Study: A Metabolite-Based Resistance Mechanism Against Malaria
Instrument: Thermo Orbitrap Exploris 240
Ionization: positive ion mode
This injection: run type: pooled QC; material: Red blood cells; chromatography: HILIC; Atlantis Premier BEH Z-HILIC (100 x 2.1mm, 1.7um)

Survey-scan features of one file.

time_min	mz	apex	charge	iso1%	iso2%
0.94	238.1645	2.8e5	-	-	-
0.94	328.2323	2.7e5	-	-	-
0.94	267.1797	2.6e5	-	-	-
0.94	672.4071	2.5e5	-	-	-
0.94	650.3945	2.3e5	-	-	-
0.94	188.1278	2.3e5	-	-	-
0.94	622.4066	2.2e5	-	-	-
0.94	212.1641	2.2e5	-	-	-
0.94	175.0962	2.1e5	-	-	-
0.94	562.3422	2.0e5	-	-	-
0.94	636.4220	2.0e5	-	-	-
0.94	379.1492	1.7e5	-	-	-
0.94	349.1388	1.7e5	-	-	-
0.94	200.0913	1.5e5	-	-	-
0.94	215.1250	1.3e5	-	-	-
0.95	757.3508	5.9e5	-	-	-
0.95	201.1383	5.0e5	-	-	-
0.95	190.9790	4.8e5	-	-	-
0.95	841.0547	4.6e5	3	225	-
0.95	890.5287	4.1e5	-	-	-
0.95	666.4325	3.8e5	-	-	-
0.95	133.0856	3.5e5	-	-	-
0.95	89.0595	3.3e5	-	-	-
0.95	703.5736	3.1e5	1	47	-
0.95	891.0000	2.9e5	-	-	-
0.95	177.1118	2.7e5	-	-	-
0.95	184.1441	2.5e5	-	-	-
0.95	125.1070	2.3e5	-	-	-
0.95	139.1228	2.0e5	-	-	-
0.95	181.9879	1.8e5	-	-	-
0.95	606.3689	1.8e5	-	-	-
0.95	202.1798	1.7e5	-	-	-
0.95	302.1958	1.3e5	-	-	-
0.95	222.1485	1.2e5	-	-	-
0.95	628.8830	1.1e5	-	-	-
0.97	757.4013	5.8e5	-	-	-
0.97	797.2636	5.4e5	-	-	-
0.97	757.2009	5.3e5	-	-	-
0.97	841.5559	5.1e5	-	-	-
0.97	890.9406	3.4e5	-	-	-
